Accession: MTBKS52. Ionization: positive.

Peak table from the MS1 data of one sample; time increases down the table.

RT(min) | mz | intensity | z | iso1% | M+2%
14.24 | 496.440 | 9.1e0 | - | - | -
14.26 | 538.504 | 1.3e1 | - | - | -
14.26 | 581.552 | 8.6e0 | - | - | -
14.27 | 284.904 | 2.5e1 | - | - | -
14.27 | 101.071 | 1.2e1 | - | - | -
14.27 | 546.472 | 9.1e0 | - | - | -
14.27 | 113.968 | 1.7e1 | - | - | -
14.27 | 125.980 | 9.4e0 | - | - | -
14.28 | 433.224 | 4.9e1 | - | - | -
14.29 | 101.075 | 2.9e1 | - | - | -
14.29 | 355.272 | 2.9e1 | - | - | -
14.29 | 145.956 | 2.2e1 | - | - | -
14.29 | 245.872 | 2.0e1 | - | - | -
14.29 | 550.508 | 1.1e1 | - | - | -
14.29 | 156.992 | 8.1e0 | - | - | -
14.30 | 600.376 | 4.5e1 | - | - | -
14.30 | 573.351 | 2.3e1 | - | - | -
14.30 | 313.895 | 1.5e1 | - | - | -
14.30 | 715.147 | 9.3e0 | - | - | -
14.32 | 156.989 | 1.5e1 | - | - | -
14.32 | 282.902 | 9.1e0 | - | - | -
14.33 | 241.882 | 2.8e1 | - | - | -
14.33 | 562.493 | 9.1e0 | - | - | -
14.33 | 526.404 | 1.1e1 | - | - | -
14.34 | 223.984 | 2.9e1 | - | - | -
14.34 | 110.023 | 2.6e1 | - | - | -
14.37 | 243.879 | 4.5e1 | - | - | -
14.38 | 182.963 | 4.1e1 | - | - | -
14.38 | 113.019 | 3.6e1 | - | - | -
14.38 | 145.959 | 2.7e1 | - | - | -
14.38 | 113.970 | 2.0e1 | - | - | -
14.38 | 639.107 | 1.4e1 | - | - | -
14.38 | 620.582 | 1.2e1 | - | - | -
14.38 | 102.102 | 6.3e0 | - | - | -
14.38 | 158.966 | 1.8e1 | - | - | -
14.38 | 100.014 | 1.6e1 | - | - | -
14.38 | 456.427 | 6.8e0 | - | - | -
14.41 | 578.524 | 1.5e1 | - | - | -
14.41 | 468.429 | 8.6e0 | - | - | -
14.41 | 648.598 | 8.1e0 | - | - | -
14.42 | 245.877 | 2.1e1 | - | - | -
14.42 | 101.018 | 1.3e1 | - | - | -
14.43 | 284.901 | 2.5e1 | - | - | -
14.44 | 592.550 | 1.2e1 | - | - | -
14.44 | 182.967 | 3.7e1 | - | - | -
14.44 | 186.981 | 3.6e1 | - | - | -
14.44 | 142.991 | 2.5e1 | - | - | -
14.44 | 494.445 | 1.1e1 | - | - | -
14.44 | 125.971 | 9.3e0 | - | - | -
14.45 | 540.159 | 2.1e1 | - | - | -
14.46 | 243.883 | 3.7e1 | - | - | -
14.46 | 541.148 | 3.0e1 | - | - | -
14.46 | 302.968 | 1.5e1 | - | - | -
14.46 | 114.020 | 1.2e1 | - | - | -
14.46 | 487.334 | 7.2e0 | - | - | -
14.47 | 290.602 | 2.0e1 | - | - | -
14.47 | 965.436 | 1.4e1 | - | - | -
14.47 | 578.163 | 1.2e1 | - | - | -
14.48 | 165.988 | 1.9e1 | - | - | -
14.49 | 540.534 | 1.2e1 | - | - | -
14.49 | 643.064 | 8.1e0 | - | - | -
14.49 | 367.176 | 2.0e1 | - | - | -
14.49 | 511.198 | 1.2e1 | - | - | -
14.49 | 101.014 | 1.1e1 | - | - | -
14.49 | 538.171 | 7.8e0 | - | - | -
14.50 | 101.078 | 2.1e1 | - | - | -
14.50 | 156.994 | 1.5e1 | - | - | -
14.50 | 508.446 | 1.3e1 | - | - | -
14.51 | 269.083 | 1.7e1 | - | - | -
14.51 | 144.978 | 1.2e1 | - | - | -
14.51 | 102.132 | 9.8e0 | - | - | -
14.52 | 165.991 | 2.2e1 | - | - | -
14.52 | 685.081 | 1.7e1 | - | - | -
14.52 | 715.146 | 1.2e1 | - | - | -
14.52 | 125.980 | 7.1e0 | - | - | -
14.53 | 337.254 | 1.0e1 | - | - | -
14.54 | 537.161 | 2.8e1 | - | - | -
14.55 | 483.244 | 2.8e1 | - | - | -
14.55 | 290.597 | 2.7e1 | - | - | -
14.55 | 286.899 | 1.6e1 | - | - | -
14.55 | 506.228 | 3.9e1 | - | - | -
14.55 | 113.968 | 1.6e1 | - | - | -
14.55 | 527.200 | 1.5e1 | - | - | -
14.55 | 526.505 | 1.3e1 | - | - | -
14.55 | 271.582 | 8.1e0 | - | - | -
14.55 | 555.513 | 7.1e0 | - | - | -
14.56 | 271.087 | 4.0e1 | - | - | -
14.56 | 504.440 | 1.2e1 | - | - | -
14.56 | 579.536 | 8.1e0 | - | - | -
14.57 | 243.880 | 4.5e1 | - | - | -
14.57 | 186.980 | 4.1e1 | - | - | -
14.57 | 291.109 | 1.7e1 | - | - | -
14.57 | 662.616 | 9.1e0 | - | - | -
14.58 | 284.899 | 2.1e1 | - | - | -
14.58 | 676.628 | 1.1e1 | - | - | -
14.58 | 282.903 | 9.2e0 | - | - | -
14.58 | 1023.369 | 7.1e0 | - | - | -
14.59 | 506.221 | 3.5e1 | - | - | -
14.59 | 540.163 | 3.0e1 | - | - | -
14.59 | 101.075 | 2.2e1 | - | - | -
14.59 | 457.282 | 2.1e1 | - | - | -
14.59 | 492.429 | 1.8e1 | - | - | -
14.59 | 594.547 | 1.6e1 | - | - | -
14.59 | 543.154 | 1.3e1 | - | - | -
14.59 | 511.202 | 1.3e1 | - | - | -
14.59 | 484.463 | 7.1e0 | - | - | -
14.60 | 241.881 | 3.0e1 | - | - | -
14.60 | 245.878 | 2.1e1 | - | - | -
14.60 | 302.972 | 1.4e1 | - | - | -
14.60 | 687.072 | 1.2e1 | - | - | -
14.60 | 256.910 | 1.1e1 | - | - | -
14.60 | 144.993 | 7.9e0 | - | - | -
14.61 | 606.548 | 2.4e1 | - | - | -
14.61 | 466.407 | 1.6e1 | - | - | -
14.62 | 580.558 | 1.5e1 | - | - | -
14.62 | 452.394 | 1.4e1 | - | - | -
14.62 | 470.443 | 1.1e1 | - | - | -
14.63 | 536.477 | 1.5e1 | - | - | -
14.63 | 634.585 | 1.4e1 | - | - | -
14.63 | 490.406 | 1.4e1 | - | - | -
14.63 | 185.985 | 1.0e1 | - | - | -
14.63 | 565.523 | 8.1e0 | - | - | -
14.63 | 102.136 | 7.7e0 | - | - | -
14.64 | 156.993 | 1.5e1 | - | - | -
14.64 | 616.540 | 1.4e1 | - | - | -
14.64 | 144.985 | 1.3e1 | - | - | -
14.64 | 313.900 | 1.2e1 | - | - | -
14.64 | 581.539 | 9.1e0 | - | - | -
14.65 | 243.878 | 5.0e1 | - | - | -
14.65 | 165.988 | 2.0e1 | - | - | -
14.65 | 674.596 | 1.1e1 | - | - | -
14.65 | 528.529 | 1.0e1 | - | - | -
14.65 | 523.475 | 9.2e0 | - | - | -
14.65 | 269.084 | 7.1e0 | - | - | -
14.66 | 638.271 | 5.1e1 | - | - | -
14.66 | 540.172 | 2.9e1 | - | - | -
14.66 | 114.015 | 1.0e1 | - | - | -
14.67 | 113.971 | 1.7e1 | - | - | -
14.67 | 597.579 | 1.3e1 | - | - | -
14.68 | 590.517 | 1.9e1 | - | - | -
14.68 | 494.443 | 1.8e1 | - | - | -
14.69 | 448.225 | 4.2e1 | - | - | -
14.69 | 594.562 | 1.8e1 | - | - | -
14.69 | 591.498 | 7.1e0 | - | - | -
14.70 | 520.461 | 2.5e1 | - | - | -
14.70 | 602.531 | 1.1e1 | - | - | -
14.70 | 561.486 | 9.1e0 | - | - | -
14.71 | 524.478 | 2.2e1 | - | - | -
14.71 | 499.482 | 9.1e0 | - | - | -
14.71 | 145.958 | 3.0e1 | - | - | -
14.71 | 142.997 | 2.6e1 | - | - | -
14.71 | 564.506 | 2.2e1 | - | - | -
14.71 | 608.570 | 2.1e1 | - | - | -
14.71 | 100.019 | 1.7e1 | - | - | -
14.71 | 549.476 | 1.3e1 | - | - | -
14.71 | 490.415 | 9.9e0 | - | - | -
14.72 | 243.881 | 5.6e1 | - | - | -
14.72 | 466.229 | 3.7e1 | - | - | -
14.73 | 101.074 | 2.5e1 | - | - | -
14.73 | 616.535 | 1.8e1 | - | - | -
14.73 | 540.150 | 1.6e1 | - | - | -
14.73 | 453.773 | 1.0e1 | - | - | -
14.73 | 607.128 | 9.1e0 | - | - | -
14.74 | 550.499 | 2.3e1 | - | - | -
14.74 | 532.458 | 1.6e1 | - | - | -
14.74 | 600.513 | 1.1e1 | - | - | -
14.75 | 223.983 | 2.6e1 | - | - | -
14.75 | 492.433 | 1.7e1 | - | - | -
14.75 | 504.414 | 1.3e1 | - | - | -
14.75 | 602.510 | 1.3e1 | - | - | -
14.75 | 637.587 | 8.1e0 | - | - | -
14.76 | 580.531 | 2.4e1 | - | - | -
14.76 | 624.617 | 2.2e1 | - | - | -
14.76 | 564.516 | 2.1e1 | - | - | -
14.76 | 480.437 | 1.7e1 | - | - | -
14.76 | 648.599 | 1.0e1 | - | - | -
14.76 | 142.991 | 2.5e1 | - | - | -
14.76 | 660.608 | 1.8e1 | - | - | -
14.76 | 649.591 | 1.0e1 | - | - | -
14.76 | 583.572 | 9.1e0 | - | - | -
14.77 | 576.505 | 2.6e1 | - | - | -
14.77 | 582.561 | 1.5e1 | - | - | -
14.77 | 101.972 | 8.1e0 | - | - | -
14.78 | 466.417 | 2.0e1 | - | - | -
14.78 | 622.587 | 1.8e1 | - | - | -
14.79 | 101.513 | 1.8e1 | - | - | -
14.79 | 468.416 | 1.6e1 | - | - | -
14.79 | 476.420 | 8.1e0 | - | - | -
14.81 | 494.441 | 2.8e1 | - | - | -
14.81 | 538.507 | 2.7e1 | - | - | -
14.81 | 536.489 | 2.5e1 | - | - | -
14.81 | 302.967 | 1.8e1 | - | - | -
14.81 | 484.447 | 1.1e1 | - | - | -
14.82 | 873.451 | 3.7e1 | - | - | -
14.82 | 313.889 | 1.7e1 | - | - | -
14.82 | 525.478 | 1.1e1 | - | - | -
14.82 | 637.617 | 9.0e0 | - | - | -
14.82 | 140.995 | 4.7e1 | - | - | -
14.82 | 505.224 | 3.2e1 | - | - | -
14.82 | 496.454 | 3.0e1 | - | - | -
14.82 | 520.456 | 2.6e1 | - | - | -
14.82 | 554.525 | 1.7e1 | - | - | -
14.83 | 447.229 | 4.5e1 | - | - | -
14.83 | 241.881 | 3.1e1 | - | - | -
14.83 | 510.467 | 2.7e1 | - | - | -
14.83 | 158.967 | 2.1e1 | - | - | -
14.83 | 478.425 | 1.6e1 | - | - | -
14.83 | 453.758 | 1.4e1 | - | - | -
14.83 | 631.563 | 1.1e1 | - | - | -
14.83 | 470.444 | 1.1e1 | - | - | -
14.83 | 598.469 | 9.2e0 | - | - | -
14.84 | 662.602 | 1.4e1 | - | - | -
14.84 | 523.464 | 1.2e1 | - | - | -
14.84 | 628.519 | 9.1e0 | - | - | -
14.85 | 546.462 | 2.4e1 | - | - | -
14.85 | 117.970 | 1.1e1 | - | - | -
14.85 | 609.142 | 8.1e0 | - | - | -
14.86 | 482.441 | 3.4e1 | - | - | -
14.86 | 524.479 | 2.5e1 | - | - | -
14.86 | 630.551 | 1.5e1 | - | - | -
14.86 | 544.445 | 1.4e1 | - | - | -
14.86 | 101.969 | 1.1e1 | - | - | -
14.86 | 735.466 | 8.4e0 | - | - | -
14.87 | 534.465 | 2.7e1 | - | - | -
14.87 | 548.475 | 2.7e1 | - | - | -
14.87 | 591.550 | 1.3e1 | - | - | -
14.87 | 621.567 | 1.0e1 | - | - | -
14.87 | 583.584 | 9.6e0 | - | - | -
14.87 | 599.366 | 9.1e0 | - | - | -
14.87 | 440.396 | 9.1e0 | - | - | -
14.87 | 541.512 | 9.1e0 | - | - | -
14.87 | 145.955 | 4.4e1 | - | - | -
14.87 | 465.236 | 2.5e1 | - | - | -
14.87 | 578.525 | 2.3e1 | - | - | -
14.87 | 688.618 | 1.1e1 | - | - | -
14.87 | 147.954 | 8.5e0 | - | - | -
14.88 | 580.539 | 2.8e1 | - | - | -
14.88 | 552.517 | 2.5e1 | - | - | -
14.88 | 646.583 | 2.2e1 | - | - | -
14.88 | 537.160 | 9.3e0 | - | - | -
14.89 | 284.903 | 3.6e1 | - | - | -
14.89 | 449.239 | 2.6e1 | - | - | -
14.89 | 532.440 | 2.3e1 | - | - | -
14.89 | 600.525 | 1.4e1 | - | - | -
14.89 | 656.553 | 1.2e1 | - | - | -
14.89 | 641.081 | 1.0e1 | - | - | -
14.90 | 594.550 | 2.5e1 | - | - | -
14.90 | 620.582 | 2.5e1 | - | - | -
14.90 | 113.967 | 2.1e1 | - | - | -
14.90 | 484.461 | 2.0e1 | - | - | -
14.90 | 624.593 | 1.8e1 | - | - | -
14.90 | 494.777 | 1.7e1 | - | - | -
14.90 | 616.548 | 1.4e1 | - | - | -
14.90 | 530.436 | 1.0e1 | - | - | -
14.91 | 578.535 | 3.0e1 | - | - | -
14.91 | 521.452 | 2.0e1 | - | - | -
14.91 | 114.018 | 1.6e1 | - | - | -
14.92 | 100.965 | 1.5e1 | - | - | -
14.92 | 538.174 | 9.1e0 | - | - | -
14.93 | 506.432 | 3.2e1 | - | - | -
14.93 | 314.271 | 2.8e1 | - | - | -
14.93 | 568.552 | 2.5e1 | - | - | -
14.93 | 622.579 | 2.0e1 | - | - | -
14.93 | 256.902 | 1.6e1 | - | - | -
14.93 | 686.460 | 1.5e1 | - | - | -
14.93 | 500.472 | 1.0e1 | - | - | -
14.93 | 608.574 | 2.7e1 | - | - | -
14.93 | 579.535 | 1.7e1 | - | - | -
14.93 | 112.974 | 1.3e1 | - | - | -
14.93 | 247.868 | 9.1e0 | - | - | -
14.94 | 564.506 | 2.9e1 | - | - | -
14.94 | 484.461 | 2.0e1 | - | - | -
14.94 | 101.013 | 1.6e1 | - | - | -
14.95 | 590.527 | 2.5e1 | - | - | -
14.95 | 577.522 | 1.5e1 | - | - | -
14.95 | 354.916 | 1.2e1 | - | - | -
14.95 | 649.599 | 1.2e1 | - | - | -
14.96 | 520.450 | 3.2e1 | - | - | -
14.96 | 554.528 | 2.9e1 | - | - | -
14.96 | 138.981 | 2.8e1 | - | - | -
14.96 | 512.486 | 2.3e1 | - | - | -
14.96 | 611.589 | 1.0e1 | - | - | -
14.97 | 522.470 | 2.9e1 | - | - | -
14.97 | 560.489 | 2.7e1 | - | - | -
14.97 | 314.265 | 2.6e1 | - | - | -
14.97 | 494.787 | 1.9e1 | - | - | -
14.97 | 684.587 | 1.7e1 | - | - | -
14.97 | 137.970 | 1.1e1 | - | - | -
14.97 | 102.514 | 9.1e0 | - | - | -
14.98 | 538.490 | 3.6e1 | - | - | -
14.98 | 470.435 | 1.9e1 | - | - | -
14.98 | 256.909 | 1.9e1 | - | - | -
14.98 | 100.961 | 1.9e1 | - | - | -
14.98 | 147.952 | 9.1e0 | - | - | -
14.98 | 101.967 | 7.1e0 | - | - | -
14.98 | 594.555 | 3.4e1 | - | - | -
14.98 | 647.390 | 2.6e1 | - | - | -
14.98 | 546.468 | 2.5e1 | - | - | -
14.98 | 643.435 | 1.5e1 | - | - | -
14.98 | 113.521 | 1.3e1 | - | - | -
14.98 | 207.015 | 1.0e1 | - | - | -
14.98 | 285.897 | 8.1e0 | - | - | -
14.99 | 548.483 | 3.3e1 | - | - | -
14.99 | 511.468 | 1.7e1 | - | - | -
14.99 | 110.526 | 1.3e1 | - | - | -
14.99 | 665.646 | 7.1e0 | - | - | -
15.00 | 284.900 | 4.6e1 | - | - | -
15.00 | 101.014 | 2.5e1 | - | - | -
15.00 | 485.265 | 1.9e1 | - | - | -
15.00 | 495.436 | 1.4e1 | - | - | -
15.01 | 590.515 | 3.3e1 | - | - | -
15.01 | 578.512 | 3.2e1 | - | - | -
15.01 | 532.460 | 2.9e1 | - | - | -
15.01 | 618.553 | 2.6e1 | - | - | -
15.01 | 622.590 | 2.6e1 | - | - | -
15.01 | 449.241 | 1.8e1 | - | - | -
15.01 | 454.412 | 1.3e1 | - | - | -
15.02 | 736.407 | 2.4e1 | - | - | -
15.02 | 603.377 | 1.9e1 | - | - | -
15.02 | 561.484 | 1.6e1 | - | - | -
15.03 | 541.171 | 4.2e1 | - | - | -
15.03 | 648.597 | 2.8e1 | - | - | -
15.03 | 506.437 | 2.4e1 | - | - | -
15.03 | 614.528 | 2.0e1 | - | - | -
15.03 | 575.490 | 1.4e1 | - | - | -
15.03 | 928.174 | 1.0e1 | - | - | -
15.04 | 154.970 | 1.9e1 | - | - | -
15.04 | 478.419 | 1.2e1 | - | - | -
15.04 | 313.894 | 2.2e1 | - | - | -
15.04 | 539.156 | 1.9e1 | - | - | -
15.04 | 338.334 | 1.5e1 | - | - | -
15.05 | 165.990 | 4.7e1 | - | - | -
15.05 | 562.493 | 3.2e1 | - | - | -
15.05 | 603.356 | 2.7e1 | - | - | -
15.05 | 507.448 | 1.5e1 | - | - | -
15.05 | 102.511 | 1.5e1 | - | - | -
15.06 | 636.591 | 2.7e1 | - | - | -
15.06 | 630.536 | 2.2e1 | - | - | -
15.06 | 109.521 | 1.0e1 | - | - | -
15.06 | 698.619 | 8.1e0 | - | - | -
15.07 | 550.501 | 3.9e1 | - | - | -
15.07 | 580.540 | 3.3e1 | - | - | -
15.07 | 101.014 | 3.2e1 | - | - | -
15.07 | 100.965 | 2.4e1 | - | - | -
15.07 | 124.968 | 1.6e1 | - | - | -
15.07 | 110.979 | 1.4e1 | - | - | -
15.07 | 605.521 | 1.3e1 | - | - | -
15.07 | 102.131 | 1.1e1 | - | - | -
15.07 | 700.608 | 7.5e0 | - | - | -
15.08 | 592.544 | 3.5e1 | - | - | -
15.08 | 285.903 | 1.6e1 | - | - | -
15.09 | 508.454 | 3.8e1 | - | - | -
15.09 | 566.527 | 3.5e1 | - | - | -
15.09 | 563.477 | 1.7e1 | - | - | -
15.09 | 628.519 | 1.3e1 | - | - | -
15.09 | 302.956 | 1.3e1 | - | - | -
15.09 | 112.283 | 9.7e0 | - | - | -
15.09 | 112.845 | 7.6e0 | - | - | -
15.10 | 548.476 | 3.7e1 | - | - | -
15.10 | 108.965 | 9.1e0 | - | - | -
15.10 | 185.112 | 7.1e0 | - | - | -
15.11 | 117.967 | 2.9e1 | - | - | -
15.11 | 492.421 | 2.2e1 | - | - | -
15.11 | 494.781 | 2.0e1 | - | - | -
15.11 | 635.596 | 1.7e1 | - | - | -
15.12 | 524.485 | 4.1e1 | - | - | -
15.12 | 562.504 | 4.0e1 | - | - | -
15.12 | 604.543 | 3.7e1 | - | - | -
15.12 | 512.481 | 2.9e1 | - | - | -
15.12 | 498.465 | 2.5e1 | - | - | -
15.12 | 551.497 | 1.6e1 | - | - | -
15.12 | 530.455 | 1.3e1 | - | - | -
15.12 | 182.187 | 1.0e1 | - | - | -
15.13 | 632.569 | 3.2e1 | - | - | -
15.13 | 539.511 | 1.8e1 | - | - | -
15.13 | 659.590 | 1.2e1 | - | - | -
15.13 | 514.497 | 1.1e1 | - | - | -
15.14 | 245.875 | 4.5e1 | - | - | -
15.14 | 284.906 | 4.4e1 | - | - | -
15.14 | 313.893 | 2.7e1 | - | - | -
15.14 | 593.539 | 2.3e1 | - | - | -
15.14 | 556.530 | 2.3e1 | - | - | -
15.14 | 609.569 | 2.2e1 | - | - | -
15.14 | 611.598 | 1.5e1 | - | - | -
15.14 | 456.427 | 1.2e1 | - | - | -
15.15 | 616.557 | 1.9e1 | - | - | -
15.16 | 576.506 | 3.7e1 | - | - | -
15.16 | 560.487 | 3.5e1 | - | - | -
15.16 | 241.882 | 3.2e1 | - | - | -
15.16 | 574.497 | 2.9e1 | - | - | -
15.16 | 468.433 | 1.9e1 | - | - | -
15.16 | 113.518 | 1.7e1 | - | - | -
15.16 | 302.888 | 1.4e1 | - | - | -
15.16 | 183.956 | 1.3e1 | - | - | -
15.17 | 113.972 | 3.9e1 | - | - | -
15.17 | 114.021 | 3.5e1 | - | - | -
15.17 | 494.777 | 2.5e1 | - | - | -
15.17 | 600.510 | 2.5e1 | - | - | -
15.17 | 480.403 | 2.4e1 | - | - | -
15.17 | 482.438 | 2.3e1 | - | - | -
